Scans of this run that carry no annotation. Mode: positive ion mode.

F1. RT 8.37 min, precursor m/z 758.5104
| Product m/z | int |
| --- | --- |
| 117.0952 | 100 |
| 175.1368 | 65 |
| 739.4446 | 39 |
| 681.4033 | 35 |
| 389.2523 | 34 |
| 233.1796 | 32 |
| 157.1069 | 32 |
| 186.1290 | 30 |
| 623.3618 | 29 |
| 447.2937 | 29 |

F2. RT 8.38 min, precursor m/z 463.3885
| Product m/z | int |
| --- | --- |
| 165.0947 | 100 |
| 205.1260 | 19 |
| 427.3634 | 17 |
| 191.1102 | 13 |
| 149.1001 | 13 |
| 177.0929 | 11 |
| 163.1159 | 9 |
| 428.3611 | 8 |
| 219.1399 | 7 |
| 203.1100 | 7 |

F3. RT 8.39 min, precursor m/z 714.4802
| Product m/z | int |
| --- | --- |
| 117.0951 | 100 |
| 175.1364 | 79 |
| 233.1776 | 49 |
| 389.2528 | 46 |
| 186.1275 | 45 |
| 157.1069 | 40 |
| 709.4375 | 39 |
| 103.0438 | 38 |
| 651.3898 | 36 |
| 447.2960 | 36 |

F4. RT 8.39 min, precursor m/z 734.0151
| Product m/z | int |
| --- | --- |
| 117.0954 | 100 |
| 175.1367 | 74 |
| 233.1785 | 48 |
| 389.2530 | 35 |
| 115.0795 | 30 |
| 157.1277 | 30 |
| 405.2115 | 30 |
| 447.2909 | 28 |
| 103.0442 | 28 |
| 157.1079 | 27 |

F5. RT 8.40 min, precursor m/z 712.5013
| Product m/z | int |
| --- | --- |
| 117.0952 | 100 |
| 175.1374 | 82 |
| 103.0436 | 42 |
| 233.1770 | 42 |
| 108.0899 | 36 |
| 651.3946 | 36 |
| 709.4346 | 35 |
| 389.2496 | 32 |
| 99.0849 | 31 |
| 157.1269 | 30 |

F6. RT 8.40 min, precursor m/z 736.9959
| Product m/z | int |
| --- | --- |
| 117.0954 | 100 |
| 175.1362 | 69 |
| 157.1264 | 54 |
| 389.2539 | 49 |
| 233.1773 | 46 |
| 447.2943 | 42 |
| 186.1283 | 42 |
| 313.1993 | 39 |
| 695.4230 | 39 |
| 157.1072 | 36 |

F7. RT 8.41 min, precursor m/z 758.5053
| Product m/z | int |
| --- | --- |
| 117.0954 | 100 |
| 175.1364 | 90 |
| 157.1265 | 54 |
| 99.0856 | 48 |
| 233.1773 | 43 |
| 447.2957 | 42 |
| 389.2546 | 41 |
| 157.1063 | 39 |
| 158.0788 | 37 |
| 565.3264 | 35 |

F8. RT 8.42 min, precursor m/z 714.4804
| Product m/z | int |
| --- | --- |
| 117.0955 | 100 |
| 389.2523 | 46 |
| 175.1370 | 45 |
| 186.1270 | 43 |
| 709.4340 | 34 |
| 419.2265 | 34 |
| 477.2673 | 34 |
| 593.3503 | 33 |
| 447.2941 | 28 |
| 233.1801 | 28 |

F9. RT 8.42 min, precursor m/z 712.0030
| Product m/z | int |
| --- | --- |
| 117.0956 | 100 |
| 175.1361 | 65 |
| 709.4410 | 50 |
| 103.0444 | 40 |
| 99.0851 | 39 |
| 186.1278 | 36 |
| 233.1790 | 34 |
| 389.2520 | 33 |
| 157.1265 | 33 |
| 593.3539 | 32 |

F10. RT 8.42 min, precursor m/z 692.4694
| Product m/z | int |
| --- | --- |
| 117.0954 | 100 |
| 175.1379 | 80 |
| 103.0436 | 58 |
| 233.1781 | 53 |
| 389.2523 | 45 |
| 549.3226 | 42 |
| 447.2931 | 42 |
| 313.2010 | 40 |
| 665.4095 | 38 |
| 375.1946 | 37 |

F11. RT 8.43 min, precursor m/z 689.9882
| Product m/z | int |
| --- | --- |
| 117.0950 | 100 |
| 175.1361 | 89 |
| 233.1780 | 44 |
| 186.1286 | 42 |
| 433.2405 | 36 |
| 389.2543 | 35 |
| 375.2007 | 34 |
| 157.1248 | 34 |
| 665.4059 | 33 |
| 663.4450 | 30 |

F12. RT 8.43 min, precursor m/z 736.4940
| Product m/z | int |
| --- | --- |
| 117.0952 | 100 |
| 175.1367 | 80 |
| 447.2934 | 40 |
| 389.2542 | 38 |
| 157.1221 | 36 |
| 115.0794 | 35 |
| 563.3796 | 33 |
| 131.0750 | 30 |
| 99.0861 | 30 |
| 233.1788 | 28 |

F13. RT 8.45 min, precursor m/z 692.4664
| Product m/z | int |
| --- | --- |
| 175.1370 | 100 |
| 117.0952 | 93 |
| 665.4077 | 61 |
| 389.2536 | 61 |
| 103.0426 | 56 |
| 607.3647 | 53 |
| 433.2438 | 48 |
| 491.2816 | 48 |
| 233.1788 | 47 |
| 447.2928 | 43 |

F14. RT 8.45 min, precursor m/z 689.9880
| Product m/z | int |
| --- | --- |
| 117.0956 | 100 |
| 175.1368 | 76 |
| 233.1785 | 44 |
| 665.4102 | 40 |
| 389.2578 | 38 |
| 103.0434 | 34 |
| 447.2932 | 33 |
| 433.2401 | 33 |
| 157.1259 | 31 |
| 491.2853 | 28 |

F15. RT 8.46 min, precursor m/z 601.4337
| Product m/z | int |
| --- | --- |
| 117.0961 | 100 |
| 505.3384 | 71 |
| 447.2921 | 63 |
| 175.1371 | 53 |
| 563.3762 | 47 |
| 599.4274 | 47 |
| 389.2546 | 44 |
| 115.0807 | 35 |
| 133.0891 | 33 |
| 313.1984 | 29 |

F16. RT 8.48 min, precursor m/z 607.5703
| Product m/z | int |
| --- | --- |
| 369.3536 | 100 |
| 370.3596 | 28 |
| 117.0956 | 17 |
| 203.1829 | 16 |
| 189.1655 | 15 |
| 257.2300 | 15 |
| 135.1212 | 15 |
| 285.2614 | 15 |
| 149.1366 | 14 |
| 163.1517 | 13 |

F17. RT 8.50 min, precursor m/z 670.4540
| Product m/z | int |
| --- | --- |
| 117.0952 | 100 |
| 175.1375 | 58 |
| 117.0593 | 46 |
| 447.2604 | 45 |
| 621.3780 | 43 |
| 389.2486 | 39 |
| 157.1259 | 34 |
| 389.2210 | 33 |
| 641.4400 | 33 |
| 505.3019 | 31 |

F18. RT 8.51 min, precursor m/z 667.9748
| Product m/z | int |
| --- | --- |
| 665.1016 | 100 |
| 117.0954 | 94 |
| 664.7621 | 63 |
| 665.4388 | 55 |
| 175.1363 | 52 |
| 447.2544 | 42 |
| 233.1782 | 40 |
| 389.2542 | 37 |
| 563.3438 | 37 |
| 621.3898 | 32 |

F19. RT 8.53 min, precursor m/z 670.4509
| Product m/z | int |
| --- | --- |
| 117.0956 | 100 |
| 175.1356 | 68 |
| 389.2518 | 54 |
| 505.3071 | 43 |
| 447.2599 | 43 |
| 621.3793 | 42 |
| 641.4381 | 42 |
| 447.2914 | 41 |
| 563.3479 | 41 |
| 233.1782 | 40 |

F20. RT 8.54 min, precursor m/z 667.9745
| Product m/z | int |
| --- | --- |
| 665.0984 | 100 |
| 664.7675 | 98 |
| 117.0951 | 72 |
| 665.4330 | 65 |
| 175.1374 | 43 |
| 447.2629 | 32 |
| 447.2963 | 31 |
| 117.0598 | 30 |
| 389.2494 | 30 |
| 665.7677 | 27 |

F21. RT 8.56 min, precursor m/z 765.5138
| Product m/z | int |
| --- | --- |
| 117.0950 | 100 |
| 175.1375 | 79 |
| 186.1288 | 61 |
| 233.1797 | 59 |
| 405.2141 | 55 |
| 447.2941 | 54 |
| 389.2531 | 48 |
| 753.4649 | 47 |
| 157.1076 | 44 |
| 157.1255 | 39 |

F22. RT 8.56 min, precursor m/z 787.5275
| Product m/z | int |
| --- | --- |
| 175.1373 | 100 |
| 117.0955 | 88 |
| 233.1768 | 54 |
| 739.4440 | 52 |
| 186.1289 | 48 |
| 447.2931 | 46 |
| 99.0853 | 41 |
| 505.3361 | 38 |
| 157.1264 | 38 |
| 157.1092 | 37 |

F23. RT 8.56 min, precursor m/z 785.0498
| Product m/z | int |
| --- | --- |
| 117.0953 | 100 |
| 781.5262 | 74 |
| 175.1369 | 68 |
| 157.1072 | 35 |
| 233.1769 | 32 |
| 389.2521 | 32 |
| 565.3195 | 32 |
| 157.1267 | 31 |
| 115.0799 | 29 |
| 782.0255 | 28 |

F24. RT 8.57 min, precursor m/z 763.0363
| Product m/z | int |
| --- | --- |
| 117.0950 | 100 |
| 175.1370 | 97 |
| 233.1774 | 58 |
| 753.4645 | 38 |
| 115.0800 | 37 |
| 186.1279 | 37 |
| 759.5197 | 36 |
| 389.2554 | 35 |
| 695.4172 | 32 |
| 637.3793 | 31 |

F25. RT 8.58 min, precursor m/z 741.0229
| Product m/z | int |
| --- | --- |
| 117.0955 | 100 |
| 175.1363 | 70 |
| 233.1784 | 46 |
| 157.1261 | 35 |
| 389.2530 | 35 |
| 447.2956 | 35 |
| 186.1270 | 33 |
| 709.4305 | 30 |
| 99.0847 | 29 |
| 115.0794 | 28 |

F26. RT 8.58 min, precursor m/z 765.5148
| Product m/z | int |
| --- | --- |
| 117.0956 | 100 |
| 175.1365 | 94 |
| 186.1280 | 72 |
| 695.4229 | 63 |
| 233.1773 | 60 |
| 389.2537 | 57 |
| 157.1081 | 55 |
| 753.4626 | 54 |
| 447.2905 | 53 |
| 99.0851 | 52 |

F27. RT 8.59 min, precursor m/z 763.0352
| Product m/z | int |
| --- | --- |
| 117.0955 | 100 |
| 175.1363 | 94 |
| 759.5154 | 67 |
| 233.1778 | 39 |
| 389.2504 | 34 |
| 157.1093 | 31 |
| 447.2944 | 29 |
| 186.1298 | 29 |
| 99.0849 | 29 |
| 115.0788 | 28 |

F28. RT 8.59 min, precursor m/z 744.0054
| Product m/z | int |
| --- | --- |
| 117.0952 | 100 |
| 175.1369 | 83 |
| 389.2526 | 62 |
| 447.2937 | 53 |
| 651.3972 | 49 |
| 186.1274 | 45 |
| 157.1072 | 44 |
| 535.3107 | 42 |
| 419.2266 | 42 |
| 505.3361 | 40 |

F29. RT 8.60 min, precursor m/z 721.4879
| Product m/z | int |
| --- | --- |
| 175.1364 | 100 |
| 117.0957 | 72 |
| 103.0431 | 41 |
| 549.3344 | 38 |
| 233.1787 | 37 |
| 433.2412 | 37 |
| 186.1278 | 36 |
| 607.3681 | 35 |
| 157.1248 | 34 |
| 389.2529 | 31 |

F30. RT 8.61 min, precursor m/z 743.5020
| Product m/z | int |
| --- | --- |
| 117.0951 | 100 |
| 175.1360 | 55 |
| 447.2941 | 40 |
| 389.2534 | 36 |
| 651.3929 | 35 |
| 233.1766 | 34 |
| 99.0853 | 33 |
| 103.0438 | 32 |
| 535.3064 | 31 |
| 419.2265 | 31 |

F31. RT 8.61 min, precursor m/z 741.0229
| Product m/z | int |
| --- | --- |
| 117.0954 | 100 |
| 175.1373 | 77 |
| 233.1775 | 59 |
| 389.2520 | 48 |
| 737.4960 | 39 |
| 186.1271 | 38 |
| 157.1084 | 35 |
| 157.1245 | 31 |
| 447.2935 | 30 |
| 709.4320 | 30 |

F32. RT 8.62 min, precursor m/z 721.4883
| Product m/z | int |
| --- | --- |
| 117.0953 | 100 |
| 175.1364 | 63 |
| 433.2404 | 42 |
| 233.1778 | 38 |
| 665.4104 | 34 |
| 157.1259 | 34 |
| 157.1074 | 33 |
| 549.3217 | 32 |
| 186.1274 | 31 |
| 447.2928 | 30 |

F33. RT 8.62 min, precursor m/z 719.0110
| Product m/z | int |
| --- | --- |
| 117.0953 | 100 |
| 175.1360 | 83 |
| 389.2519 | 42 |
| 665.4072 | 35 |
| 233.1767 | 33 |
| 186.1278 | 33 |
| 157.1252 | 30 |
| 103.0426 | 29 |
| 375.2000 | 26 |
| 115.0806 | 25 |

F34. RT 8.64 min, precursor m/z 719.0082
| Product m/z | int |
| --- | --- |
| 117.0955 | 100 |
| 175.1358 | 85 |
| 103.0421 | 50 |
| 233.1790 | 44 |
| 157.1246 | 42 |
| 433.2404 | 40 |
| 389.2531 | 39 |
| 108.0902 | 37 |
| 607.3662 | 37 |
| 665.4066 | 36 |

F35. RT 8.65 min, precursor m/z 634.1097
| Product m/z | int |
| --- | --- |
| 117.0945 | 100 |
| 175.1363 | 71 |
| 447.2958 | 62 |
| 389.2513 | 55 |
| 505.3335 | 51 |
| 563.3774 | 30 |
| 313.2001 | 28 |
| 133.0906 | 23 |
| 564.3751 | 23 |
| 331.2112 | 23 |

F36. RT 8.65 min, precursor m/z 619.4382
| Product m/z | int |
| --- | --- |
| 117.0954 | 100 |
| 175.1364 | 96 |
| 389.2558 | 68 |
| 447.2949 | 66 |
| 505.3342 | 42 |
| 157.1275 | 40 |
| 233.1774 | 36 |
| 563.3772 | 34 |
| 99.0851 | 34 |
| 331.2090 | 33 |

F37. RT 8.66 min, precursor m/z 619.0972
| Product m/z | int |
| --- | --- |
| 117.0954 | 100 |
| 175.1369 | 61 |
| 447.2942 | 57 |
| 389.2528 | 54 |
| 133.0887 | 45 |
| 313.1970 | 44 |
| 505.3345 | 42 |
| 539.3030 | 42 |
| 597.3456 | 41 |
| 89.0647 | 34 |

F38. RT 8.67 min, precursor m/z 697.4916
| Product m/z | int |
| --- | --- |
| 117.0948 | 100 |
| 175.1366 | 79 |
| 233.1771 | 45 |
| 133.0892 | 41 |
| 563.3404 | 40 |
| 447.2823 | 35 |
| 670.4559 | 35 |
| 117.0592 | 34 |
| 505.3164 | 31 |
| 144.0810 | 30 |

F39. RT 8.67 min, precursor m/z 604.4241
| Product m/z | int |
| --- | --- |
| 117.0944 | 100 |
| 447.2935 | 85 |
| 389.2518 | 58 |
| 369.3509 | 45 |
| 175.1360 | 45 |
| 505.3404 | 37 |
| 133.0893 | 34 |
| 87.0473 | 29 |
| 115.0802 | 29 |
| 233.1778 | 26 |

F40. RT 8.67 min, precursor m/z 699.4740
| Product m/z | int |
| --- | --- |
| 117.0949 | 100 |
| 175.1361 | 72 |
| 389.2478 | 52 |
| 447.2937 | 47 |
| 563.3392 | 47 |
| 117.0584 | 39 |
| 621.3812 | 38 |
| 679.4221 | 37 |
| 447.2587 | 36 |
| 505.3333 | 36 |

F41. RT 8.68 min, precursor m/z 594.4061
| Product m/z | int |
| --- | --- |
| 591.7205 | 100 |
| 591.3879 | 93 |
| 592.0547 | 68 |
| 592.3896 | 35 |
| 117.0958 | 25 |
| 389.2503 | 15 |
| 447.2928 | 14 |
| 313.1996 | 11 |
| 175.1377 | 11 |
| 331.2098 | 10 |

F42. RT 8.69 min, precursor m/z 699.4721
| Product m/z | int |
| --- | --- |
| 175.1363 | 100 |
| 117.0951 | 90 |
| 389.2551 | 55 |
| 447.2618 | 53 |
| 679.4258 | 52 |
| 505.3021 | 48 |
| 505.3341 | 48 |
| 670.4629 | 46 |
| 563.3391 | 46 |
| 389.2192 | 45 |

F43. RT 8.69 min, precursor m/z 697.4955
| Product m/z | int |
| --- | --- |
| 117.0948 | 100 |
| 175.1366 | 77 |
| 233.1805 | 50 |
| 679.4269 | 47 |
| 157.1256 | 44 |
| 447.2593 | 42 |
| 670.4567 | 41 |
| 447.2951 | 40 |
| 389.2527 | 38 |
| 389.2179 | 34 |

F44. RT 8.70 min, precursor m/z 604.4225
| Product m/z | int |
| --- | --- |
| 447.2957 | 100 |
| 389.2534 | 92 |
| 117.0947 | 92 |
| 175.1359 | 73 |
| 331.2138 | 60 |
| 505.3340 | 55 |
| 437.2393 | 53 |
| 601.0568 | 53 |
| 313.2021 | 47 |
| 495.2805 | 43 |

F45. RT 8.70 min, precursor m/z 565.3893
| Product m/z | int |
| --- | --- |
| 117.0944 | 100 |
| 175.1374 | 96 |
| 447.2930 | 88 |
| 562.0346 | 88 |
| 562.3680 | 83 |
| 389.2486 | 65 |
| 313.1993 | 63 |
| 563.3691 | 63 |
| 505.3326 | 61 |
| 551.2987 | 31 |

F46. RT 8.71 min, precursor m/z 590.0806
| Product m/z | int |
| --- | --- |
| 447.2946 | 100 |
| 117.0947 | 93 |
| 389.2522 | 77 |
| 175.1374 | 54 |
| 393.2074 | 46 |
| 133.0888 | 40 |
| 331.2106 | 35 |
| 567.3297 | 33 |
| 563.3790 | 33 |
| 469.2909 | 31 |

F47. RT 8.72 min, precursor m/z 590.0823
| Product m/z | int |
| --- | --- |
| 389.2520 | 100 |
| 447.2935 | 95 |
| 117.0954 | 91 |
| 175.1357 | 83 |
| 505.3365 | 77 |
| 393.2119 | 75 |
| 331.2144 | 57 |
| 563.3846 | 55 |
| 567.3400 | 55 |
| 509.2928 | 47 |

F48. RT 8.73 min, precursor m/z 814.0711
| Product m/z | int |
| --- | --- |
| 117.0956 | 100 |
| 175.1358 | 92 |
| 810.5467 | 63 |
| 233.1764 | 47 |
| 389.2544 | 47 |
| 447.2942 | 39 |
| 157.1250 | 38 |
| 797.4948 | 37 |
| 810.0430 | 36 |
| 186.1263 | 32 |

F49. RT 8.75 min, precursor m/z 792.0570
| Product m/z | int |
| --- | --- |
| 117.0953 | 100 |
| 175.1374 | 69 |
| 233.1780 | 62 |
| 186.1277 | 52 |
| 115.0807 | 41 |
| 389.2535 | 37 |
| 157.1264 | 36 |
| 99.0849 | 31 |
| 637.3771 | 31 |
| 447.2942 | 30 |

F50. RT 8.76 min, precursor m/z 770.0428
| Product m/z | int |
| --- | --- |
| 175.1368 | 100 |
| 117.0954 | 94 |
| 233.1767 | 41 |
| 447.2968 | 37 |
| 157.1251 | 37 |
| 389.2500 | 37 |
| 651.3945 | 32 |
| 767.4800 | 31 |
| 186.1287 | 30 |
| 103.0435 | 29 |

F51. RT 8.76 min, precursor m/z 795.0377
| Product m/z | int |
| --- | --- |
| 117.0953 | 100 |
| 175.1371 | 95 |
| 447.2938 | 67 |
| 233.1786 | 64 |
| 186.1266 | 61 |
| 389.2542 | 54 |
| 753.4616 | 51 |
| 505.3320 | 46 |
| 637.3753 | 44 |
| 695.4213 | 40 |

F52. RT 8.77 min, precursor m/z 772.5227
| Product m/z | int |
| --- | --- |
| 117.0948 | 100 |
| 175.1366 | 71 |
| 233.1771 | 50 |
| 389.2513 | 48 |
| 447.2909 | 44 |
| 186.1274 | 44 |
| 767.4726 | 40 |
| 505.3360 | 39 |
| 157.1072 | 37 |
| 115.0796 | 37 |

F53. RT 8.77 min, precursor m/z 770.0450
| Product m/z | int |
| --- | --- |
| 117.0950 | 100 |
| 175.1363 | 90 |
| 767.4784 | 49 |
| 233.1780 | 41 |
| 389.2527 | 41 |
| 186.1274 | 40 |
| 651.3917 | 38 |
| 157.1248 | 36 |
| 99.0854 | 35 |
| 447.2918 | 32 |

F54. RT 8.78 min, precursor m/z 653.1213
| Product m/z | int |
| --- | --- |
| 117.0956 | 100 |
| 175.1365 | 73 |
| 389.2511 | 59 |
| 447.2953 | 52 |
| 133.0906 | 38 |
| 177.1141 | 34 |
| 157.1275 | 33 |
| 595.3966 | 29 |
| 89.0639 | 29 |
| 115.0796 | 27 |

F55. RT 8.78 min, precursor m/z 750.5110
| Product m/z | int |
| --- | --- |
| 747.8201 | 100 |
| 747.4861 | 93 |
| 117.0953 | 77 |
| 748.1550 | 74 |
| 175.1363 | 62 |
| 447.2905 | 42 |
| 748.4882 | 42 |
| 491.2826 | 40 |
| 389.2490 | 38 |
| 433.2414 | 37 |

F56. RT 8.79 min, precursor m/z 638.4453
| Product m/z | int |
| --- | --- |
| 117.0952 | 100 |
| 133.0901 | 59 |
| 175.1372 | 55 |
| 447.2962 | 54 |
| 389.2537 | 39 |
| 115.0798 | 39 |
| 233.1763 | 36 |
| 157.1264 | 33 |
| 177.1153 | 30 |
| 419.2620 | 29 |

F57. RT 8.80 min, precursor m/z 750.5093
| Product m/z | int |
| --- | --- |
| 747.8190 | 100 |
| 748.1575 | 84 |
| 747.4880 | 78 |
| 117.0960 | 71 |
| 175.1362 | 62 |
| 748.4882 | 45 |
| 491.2854 | 37 |
| 447.2936 | 36 |
| 389.2524 | 35 |
| 157.1091 | 34 |

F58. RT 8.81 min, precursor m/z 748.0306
| Product m/z | int |
| --- | --- |
| 745.1818 | 100 |
| 744.8471 | 78 |
| 745.5189 | 60 |
| 117.0952 | 43 |
| 745.8505 | 35 |
| 175.1363 | 34 |
| 157.1263 | 22 |
| 233.1786 | 21 |
| 491.2835 | 18 |
| 665.4082 | 17 |

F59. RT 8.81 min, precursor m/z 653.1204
| Product m/z | int |
| --- | --- |
| 117.0948 | 100 |
| 447.2978 | 59 |
| 133.0909 | 56 |
| 175.1376 | 51 |
| 389.2511 | 45 |
| 641.3702 | 44 |
| 233.1797 | 42 |
| 99.0861 | 38 |
| 621.4161 | 38 |
| 115.0802 | 36 |

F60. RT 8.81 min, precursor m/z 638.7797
| Product m/z | int |
| --- | --- |
| 117.0949 | 100 |
| 175.1357 | 92 |
| 133.0898 | 90 |
| 447.2925 | 88 |
| 389.2506 | 64 |
| 115.0792 | 48 |
| 233.1772 | 46 |
| 563.3763 | 45 |
| 313.2001 | 43 |
| 157.1253 | 42 |

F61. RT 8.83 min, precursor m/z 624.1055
| Product m/z | int |
| --- | --- |
| 622.0298 | 100 |
| 117.0948 | 29 |
| 133.0901 | 26 |
| 447.2932 | 25 |
| 389.2505 | 24 |
| 175.1362 | 24 |
| 89.0636 | 16 |
| 233.1793 | 14 |
| 331.2112 | 14 |
| 505.3323 | 14 |

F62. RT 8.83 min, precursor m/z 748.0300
| Product m/z | int |
| --- | --- |
| 745.1816 | 100 |
| 745.5165 | 81 |
| 744.8459 | 80 |
| 745.8494 | 38 |
| 175.1367 | 23 |
| 117.0957 | 21 |
| 746.1823 | 19 |
| 744.5074 | 16 |
| 233.1774 | 16 |
| 157.1246 | 14 |

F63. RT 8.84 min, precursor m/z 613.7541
| Product m/z | int |
| --- | --- |
| 610.7357 | 100 |
| 611.0703 | 86 |
| 611.4042 | 54 |
| 117.0958 | 23 |
| 611.7404 | 22 |
| 389.2520 | 16 |
| 447.2901 | 12 |
| 175.1374 | 11 |
| 133.0906 | 11 |
| 87.0486 | 9 |

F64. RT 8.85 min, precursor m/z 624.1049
| Product m/z | int |
| --- | --- |
| 622.0292 | 100 |
| 117.0952 | 42 |
| 447.2958 | 33 |
| 389.2528 | 30 |
| 175.1355 | 29 |
| 505.3345 | 29 |
| 621.4162 | 25 |
| 563.3802 | 24 |
| 437.2350 | 24 |
| 133.0900 | 22 |

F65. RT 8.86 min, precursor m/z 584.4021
| Product m/z | int |
| --- | --- |
| 582.3685 | 100 |
| 117.0960 | 73 |
| 581.7145 | 67 |
| 447.2963 | 66 |
| 581.3804 | 56 |
| 389.2520 | 56 |
| 582.8705 | 51 |
| 505.3310 | 50 |
| 175.1358 | 42 |
| 331.2158 | 34 |

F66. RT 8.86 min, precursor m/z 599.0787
| Product m/z | int |
| --- | --- |
| 596.3934 | 100 |
| 596.0598 | 84 |
| 596.7268 | 61 |
| 117.0955 | 37 |
| 447.2939 | 32 |
| 389.2548 | 28 |
| 505.3367 | 20 |
| 175.1381 | 20 |
| 563.3766 | 17 |
| 331.2140 | 16 |

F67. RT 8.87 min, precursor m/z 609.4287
| Product m/z | int |
| --- | --- |
| 117.0952 | 100 |
| 389.2551 | 56 |
| 133.0903 | 49 |
| 175.1381 | 49 |
| 447.2952 | 42 |
| 505.3317 | 40 |
| 157.1253 | 36 |
| 331.2105 | 35 |
| 563.3813 | 33 |
| 115.0797 | 28 |

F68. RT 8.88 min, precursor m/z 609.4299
| Product m/z | int |
| --- | --- |
| 447.2940 | 100 |
| 117.0955 | 98 |
| 175.1357 | 98 |
| 389.2499 | 83 |
| 505.3357 | 82 |
| 133.0901 | 60 |
| 331.2127 | 55 |
| 393.2123 | 54 |
| 115.0804 | 52 |
| 313.2032 | 48 |

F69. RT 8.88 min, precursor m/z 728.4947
| Product m/z | int |
| --- | --- |
| 117.0953 | 100 |
| 175.1374 | 62 |
| 447.2916 | 61 |
| 389.2516 | 54 |
| 186.1292 | 46 |
| 233.1770 | 44 |
| 563.3457 | 44 |
| 505.3029 | 41 |
| 447.2597 | 37 |
| 505.3310 | 37 |

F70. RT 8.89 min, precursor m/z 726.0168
| Product m/z | int |
| --- | --- |
| 117.0950 | 100 |
| 175.1382 | 82 |
| 233.1784 | 48 |
| 157.1252 | 36 |
| 389.2516 | 36 |
| 722.5018 | 36 |
| 447.2910 | 35 |
| 389.2166 | 34 |
| 563.3458 | 32 |
| 447.2598 | 31 |

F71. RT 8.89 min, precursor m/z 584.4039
| Product m/z | int |
| --- | --- |
| 581.3852 | 100 |
| 581.7171 | 88 |
| 582.0502 | 63 |
| 582.3754 | 43 |
| 117.0954 | 23 |
| 447.2953 | 23 |
| 389.2548 | 21 |
| 175.1368 | 21 |
| 505.3359 | 18 |
| 371.2463 | 16 |

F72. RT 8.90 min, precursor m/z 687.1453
| Product m/z | int |
| --- | --- |
| 117.0958 | 100 |
| 133.0901 | 100 |
| 175.1365 | 70 |
| 177.1160 | 55 |
| 89.0645 | 47 |
| 99.0864 | 37 |
| 157.1270 | 35 |
| 115.0798 | 35 |
| 87.0486 | 32 |
| 681.4434 | 32 |

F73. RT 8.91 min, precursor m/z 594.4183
| Product m/z | int |
| --- | --- |
| 117.0951 | 100 |
| 447.2939 | 89 |
| 389.2487 | 72 |
| 505.3294 | 64 |
| 175.1366 | 52 |
| 563.3776 | 49 |
| 133.0903 | 45 |
| 349.1862 | 44 |
| 331.2077 | 38 |
| 313.2015 | 36 |

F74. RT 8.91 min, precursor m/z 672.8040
| Product m/z | int |
| --- | --- |
| 670.4573 | 100 |
| 670.9594 | 69 |
| 669.4465 | 19 |
| 669.9519 | 17 |
| 117.0953 | 13 |
| 133.0905 | 11 |
| 175.1367 | 11 |
| 177.1169 | 6 |
| 157.1252 | 6 |
| 99.0853 | 6 |

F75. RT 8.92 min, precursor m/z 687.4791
| Product m/z | int |
| --- | --- |
| 133.0894 | 100 |
| 117.0955 | 87 |
| 175.1372 | 75 |
| 177.1153 | 61 |
| 157.1253 | 52 |
| 447.2945 | 44 |
| 89.0651 | 41 |
| 115.0784 | 40 |
| 629.7574 | 36 |
| 99.0841 | 34 |

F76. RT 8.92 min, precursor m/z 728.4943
| Product m/z | int |
| --- | --- |
| 117.0952 | 100 |
| 175.1360 | 94 |
| 447.2927 | 49 |
| 233.1775 | 48 |
| 99.0865 | 39 |
| 447.2632 | 39 |
| 389.2522 | 39 |
| 621.3924 | 32 |
| 389.2132 | 31 |
| 563.3393 | 30 |

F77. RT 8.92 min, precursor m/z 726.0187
| Product m/z | int |
| --- | --- |
| 117.0948 | 100 |
| 722.4964 | 99 |
| 175.1364 | 65 |
| 115.0789 | 50 |
| 157.1260 | 46 |
| 722.9933 | 43 |
| 108.0896 | 41 |
| 233.1775 | 40 |
| 389.2511 | 39 |
| 505.3141 | 29 |

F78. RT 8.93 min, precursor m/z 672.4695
| Product m/z | int |
| --- | --- |
| 670.4565 | 100 |
| 670.9585 | 70 |
| 669.4467 | 28 |
| 117.0953 | 20 |
| 669.9509 | 17 |
| 133.0892 | 16 |
| 175.1362 | 15 |
| 177.1160 | 12 |
| 89.0653 | 11 |
| 669.7698 | 10 |

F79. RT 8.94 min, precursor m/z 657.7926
| Product m/z | int |
| --- | --- |
| 117.0953 | 100 |
| 175.1363 | 80 |
| 133.0900 | 56 |
| 89.0650 | 47 |
| 157.1251 | 45 |
| 447.2962 | 42 |
| 654.7623 | 38 |
| 655.4307 | 35 |
| 99.0853 | 34 |
| 655.0878 | 34 |

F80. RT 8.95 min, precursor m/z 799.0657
| Product m/z | int |
| --- | --- |
| 117.0951 | 100 |
| 175.1370 | 72 |
| 233.1774 | 50 |
| 389.2525 | 42 |
| 505.3332 | 37 |
| 447.2950 | 37 |
| 767.4778 | 35 |
| 157.1266 | 34 |
| 99.0848 | 34 |
| 709.4356 | 31 |

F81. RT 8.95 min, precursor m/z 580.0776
| Product m/z | int |
| --- | --- |
| 389.2533 | 100 |
| 447.2952 | 93 |
| 117.0960 | 86 |
| 505.3357 | 54 |
| 175.1372 | 49 |
| 537.3239 | 40 |
| 313.2012 | 39 |
| 563.3770 | 37 |
| 115.0810 | 36 |
| 87.0499 | 30 |

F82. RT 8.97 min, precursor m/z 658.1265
| Product m/z | int |
| --- | --- |
| 117.0953 | 100 |
| 133.0900 | 49 |
| 175.1365 | 46 |
| 177.1171 | 41 |
| 447.2965 | 33 |
| 389.2554 | 31 |
| 99.0854 | 31 |
| 505.3371 | 27 |
| 157.1251 | 23 |
| 233.1795 | 22 |

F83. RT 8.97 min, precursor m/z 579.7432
| Product m/z | int |
| --- | --- |
| 447.2958 | 100 |
| 389.2515 | 62 |
| 505.3337 | 56 |
| 117.0958 | 52 |
| 313.2007 | 46 |
| 175.1371 | 36 |
| 429.2846 | 35 |
| 233.1781 | 34 |
| 87.0482 | 33 |
| 563.3824 | 32 |

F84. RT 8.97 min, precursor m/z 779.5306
| Product m/z | int |
| --- | --- |
| 117.0958 | 100 |
| 175.1363 | 95 |
| 389.2545 | 63 |
| 447.2961 | 53 |
| 186.1288 | 51 |
| 505.3352 | 46 |
| 157.1086 | 45 |
| 233.1776 | 44 |
| 723.4583 | 42 |
| 665.4113 | 42 |

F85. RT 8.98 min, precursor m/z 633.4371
| Product m/z | int |
| --- | --- |
| 630.4153 | 100 |
| 630.0812 | 76 |
| 630.7520 | 66 |
| 117.0953 | 34 |
| 631.0859 | 28 |
| 175.1359 | 24 |
| 389.2498 | 20 |
| 447.2924 | 19 |
| 133.0896 | 16 |
| 115.0805 | 16 |

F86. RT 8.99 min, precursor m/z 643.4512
| Product m/z | int |
| --- | --- |
| 117.0961 | 100 |
| 175.1364 | 76 |
| 133.0898 | 63 |
| 389.2556 | 57 |
| 99.0853 | 51 |
| 447.2953 | 50 |
| 115.0808 | 47 |
| 233.1781 | 47 |
| 563.3765 | 44 |
| 89.0644 | 40 |

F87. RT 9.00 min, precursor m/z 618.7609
| Product m/z | int |
| --- | --- |
| 615.7409 | 100 |
| 615.4051 | 79 |
| 117.0953 | 50 |
| 616.0714 | 50 |
| 447.2947 | 48 |
| 389.2491 | 47 |
| 175.1361 | 38 |
| 505.3340 | 35 |
| 563.3751 | 33 |
| 331.2099 | 26 |

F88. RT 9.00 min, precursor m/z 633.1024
| Product m/z | int |
| --- | --- |
| 630.0807 | 100 |
| 630.4163 | 83 |
| 630.7520 | 70 |
| 631.0832 | 27 |
| 117.0948 | 16 |
| 447.2980 | 13 |
| 631.4208 | 12 |
| 175.1364 | 9 |
| 407.1877 | 8 |
| 563.3751 | 8 |

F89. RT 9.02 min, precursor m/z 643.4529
| Product m/z | int |
| --- | --- |
| 117.0952 | 100 |
| 175.1363 | 70 |
| 133.0905 | 65 |
| 447.2947 | 61 |
| 505.3335 | 51 |
| 389.2529 | 46 |
| 115.0791 | 36 |
| 563.3774 | 36 |
| 99.0863 | 35 |
| 233.1762 | 33 |

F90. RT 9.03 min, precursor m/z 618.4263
| Product m/z | int |
| --- | --- |
| 615.4056 | 100 |
| 615.7401 | 91 |
| 616.0742 | 54 |
| 616.4089 | 26 |
| 117.0946 | 23 |
| 175.1339 | 16 |
| 389.2510 | 15 |
| 447.2950 | 15 |
| 363.1626 | 12 |
| 616.7410 | 12 |

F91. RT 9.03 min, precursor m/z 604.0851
| Product m/z | int |
| --- | --- |
| 601.0653 | 100 |
| 389.2551 | 82 |
| 447.2947 | 72 |
| 600.7260 | 62 |
| 117.0961 | 61 |
| 175.1370 | 53 |
| 505.3345 | 52 |
| 563.3814 | 37 |
| 331.2109 | 35 |
| 87.0493 | 35 |

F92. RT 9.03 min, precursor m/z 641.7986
| Product m/z | int |
| --- | --- |
| 117.0959 | 100 |
| 447.2950 | 99 |
| 175.1364 | 68 |
| 133.0904 | 67 |
| 563.3726 | 64 |
| 389.2500 | 61 |
| 505.3360 | 54 |
| 621.4231 | 47 |
| 639.4094 | 45 |
| 177.1164 | 43 |

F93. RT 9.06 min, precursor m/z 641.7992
| Product m/z | int |
| --- | --- |
| 117.0952 | 100 |
| 639.4105 | 94 |
| 639.7460 | 82 |
| 640.0814 | 82 |
| 175.1366 | 69 |
| 389.2533 | 67 |
| 447.2953 | 66 |
| 505.3369 | 53 |
| 563.3761 | 49 |
| 133.0897 | 43 |

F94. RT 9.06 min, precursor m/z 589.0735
| Product m/z | int |
| --- | --- |
| 447.2965 | 100 |
| 586.0552 | 89 |
| 587.5513 | 85 |
| 175.1358 | 81 |
| 586.3925 | 78 |
| 117.0959 | 77 |
| 389.2527 | 70 |
| 331.2095 | 51 |
| 313.2002 | 50 |
| 449.2376 | 47 |

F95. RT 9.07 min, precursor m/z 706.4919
| Product m/z | int |
| --- | --- |
| 117.0948 | 100 |
| 133.0888 | 71 |
| 175.1356 | 68 |
| 89.0645 | 50 |
| 177.1150 | 49 |
| 115.0792 | 46 |
| 99.0850 | 43 |
| 233.1780 | 40 |
| 157.1266 | 35 |
| 87.0494 | 33 |

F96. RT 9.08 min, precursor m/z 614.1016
| Product m/z | int |
| --- | --- |
| 117.0945 | 100 |
| 447.2915 | 94 |
| 355.0730 | 85 |
| 389.2522 | 83 |
| 175.1376 | 77 |
| 505.3309 | 74 |
| 611.3891 | 65 |
| 611.8931 | 55 |
| 133.0897 | 55 |
| 233.1776 | 47 |

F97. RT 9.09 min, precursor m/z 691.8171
| Product m/z | int |
| --- | --- |
| 117.0950 | 100 |
| 175.1376 | 63 |
| 133.0896 | 62 |
| 99.0855 | 45 |
| 115.0798 | 41 |
| 177.1162 | 41 |
| 389.2498 | 39 |
| 688.7754 | 38 |
| 89.0642 | 36 |
| 157.1247 | 36 |

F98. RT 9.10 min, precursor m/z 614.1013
| Product m/z | int |
| --- | --- |
| 447.2898 | 100 |
| 117.0948 | 97 |
| 389.2504 | 95 |
| 175.1363 | 75 |
| 505.3289 | 71 |
| 563.3753 | 46 |
| 523.3111 | 42 |
| 133.0901 | 39 |
| 355.0716 | 37 |
| 99.0845 | 36 |

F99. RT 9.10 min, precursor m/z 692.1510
| Product m/z | int |
| --- | --- |
| 117.0957 | 100 |
| 175.1363 | 63 |
| 115.0793 | 46 |
| 133.0895 | 45 |
| 99.0843 | 43 |
| 233.1774 | 42 |
| 177.1147 | 39 |
| 157.1250 | 31 |
| 87.0485 | 30 |
| 689.1152 | 30 |

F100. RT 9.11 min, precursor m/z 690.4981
| Product m/z | int |
| --- | --- |
| 117.0951 | 100 |
| 175.1369 | 82 |
| 133.0900 | 62 |
| 99.0856 | 51 |
| 688.4477 | 45 |
| 115.0800 | 37 |
| 688.1085 | 37 |
| 233.1759 | 36 |
| 688.7816 | 35 |
| 447.2888 | 32 |

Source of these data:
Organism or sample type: Mus musculus
Mass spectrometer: impact
Treatment: uninfected control
Time: day 7 post-infection
Extract: 50% methanol
Material: feces
Method: LC-MS C18 positive ESI, maXis Impact
Latitude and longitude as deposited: 32.84 N, 117.26 W
Infection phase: post
Health: healthy
Tags: Chagas, fecal, Trypanosoma cruzi
